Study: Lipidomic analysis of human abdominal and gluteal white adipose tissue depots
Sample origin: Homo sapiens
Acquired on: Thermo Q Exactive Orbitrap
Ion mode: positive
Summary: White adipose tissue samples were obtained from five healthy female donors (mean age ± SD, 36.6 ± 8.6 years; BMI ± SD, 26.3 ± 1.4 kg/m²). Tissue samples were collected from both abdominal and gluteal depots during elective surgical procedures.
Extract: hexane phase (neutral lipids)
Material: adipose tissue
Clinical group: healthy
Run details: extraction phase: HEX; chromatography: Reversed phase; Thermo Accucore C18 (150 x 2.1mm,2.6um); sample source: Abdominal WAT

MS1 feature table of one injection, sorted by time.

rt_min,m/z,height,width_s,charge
11.32,575.4660,7.6e4,21,-
11.32,337.2352,6.8e4,59,-
11.32,427.2463,4.6e4,16,-
11.37,550.6296,1.0e5,80,-
11.41,363.3111,5.7e4,48,-
11.46,893.8006,5.2e4,27,-
11.46,404.3015,4.5e4,11,-
11.50,686.5570,2.0e5,16,-
11.54,658.5421,4.4e5,13,1
11.54,663.4955,2.9e5,11,-
11.54,596.5275,1.6e5,11,-
11.54,601.4815,1.4e5,14,-
11.54,659.2887,4.7e4,13,-
11.54,373.9005,4.2e4,22,-
11.59,586.5050,1.6e5,16,-
11.59,591.4607,1.0e5,11,-
11.59,470.3334,5.3e4,35,-
11.59,316.1549,5.1e4,22,-
11.64,848.2733,7.3e5,11,1
11.64,736.6100,1.1e5,112,-
11.68,426.8424,8.2e4,153,-
11.68,792.6724,6.3e4,46,-
11.68,601.4416,5.8e4,22,-
11.73,618.5678,1.5e5,11,-
11.73,261.0929,6.5e4,62,-
11.77,582.5943,1.4e6,16,1
11.77,575.4914,3.6e5,13,1
11.77,568.5787,1.4e5,13,-
11.77,479.2626,8.2e4,150,-
11.77,453.8624,7.1e4,70,-
11.77,285.2065,5.2e4,27,-
11.77,318.8911,4.5e4,19,-
11.82,918.8126,5.7e4,40,-
11.86,651.3361,6.8e4,126,-
11.86,504.3610,6.4e4,113,-
11.86,532.5314,6.3e4,13,-
11.86,363.2937,5.6e4,75,-
11.86,481.2846,5.1e4,19,-
11.91,660.5578,3.4e5,19,1
11.91,675.5167,1.3e5,24,-
11.91,259.9161,6.2e4,13,-
11.91,863.7534,5.9e4,22,-
11.95,1147.3297,2.9e5,11,1
11.95,665.5131,2.3e5,16,-
11.95,670.5619,1.6e5,32,1
11.95,328.0119,5.4e4,62,-
11.95,346.0100,5.2e4,43,-
12.00,710.4741,7.3e5,13,1
12.00,631.4716,4.9e5,11,-
12.00,634.5415,3.2e5,13,-
12.00,623.3688,2.8e5,11,-
12.00,676.5301,2.0e5,11,-
12.00,639.4969,1.9e5,11,-
12.00,702.4151,8.7e4,21,-
12.00,722.5945,6.2e4,19,-
12.00,400.1822,6.2e4,73,-
12.04,605.4553,6.7e5,13,1
12.04,612.5572,3.9e5,388,-
12.04,633.4894,2.4e5,13,1
12.04,549.4885,2.3e5,16,1
12.04,657.4682,1.9e5,11,-
12.04,311.2579,1.9e5,24,-
12.04,628.5321,1.5e5,11,-
12.04,285.2428,1.3e5,29,-
12.04,738.5057,1.2e5,11,-
12.04,644.4954,9.1e4,153,-
12.04,696.6506,8.7e4,11,-
12.04,623.4535,7.7e4,64,-
12.04,457.2737,6.8e4,120,-
12.04,725.6126,6.7e4,107,-
12.04,409.2723,6.0e4,107,-
12.04,558.8581,5.3e4,30,-
12.08,744.1707,3.2e5,16,1
12.08,696.5775,1.2e5,86,-
12.08,702.5374,1.1e5,203,-
12.08,408.2305,9.4e4,276,-
12.08,363.2285,5.4e4,54,-
12.08,453.1667,5.1e4,56,-
12.13,563.4657,1.5e6,13,1
12.13,558.5105,4.4e5,13,-
12.13,504.8610,7.3e4,150,-
12.13,363.1722,5.6e4,86,-
12.17,407.2841,1.4e5,302,-
12.17,551.5522,1.0e5,11,-
12.17,728.6066,8.8e4,16,-
12.17,455.3141,8.4e4,171,-
12.17,450.3585,5.9e4,56,-
12.17,557.4457,5.6e4,46,-
12.22,657.4869,1.1e6,11,1
12.22,664.5884,5.5e5,11,1
12.22,601.5227,4.1e5,24,1
12.22,339.2896,3.8e5,29,1
12.22,685.5202,3.7e5,11,-
12.22,680.5626,2.3e5,11,-
12.22,619.5305,1.7e5,11,-
12.22,416.3741,1.5e5,381,-
12.22,689.5329,1.1e5,43,-
12.22,385.2103,1.1e5,326,-
12.22,700.5745,1.1e5,46,-
12.22,295.2122,5.8e4,64,-
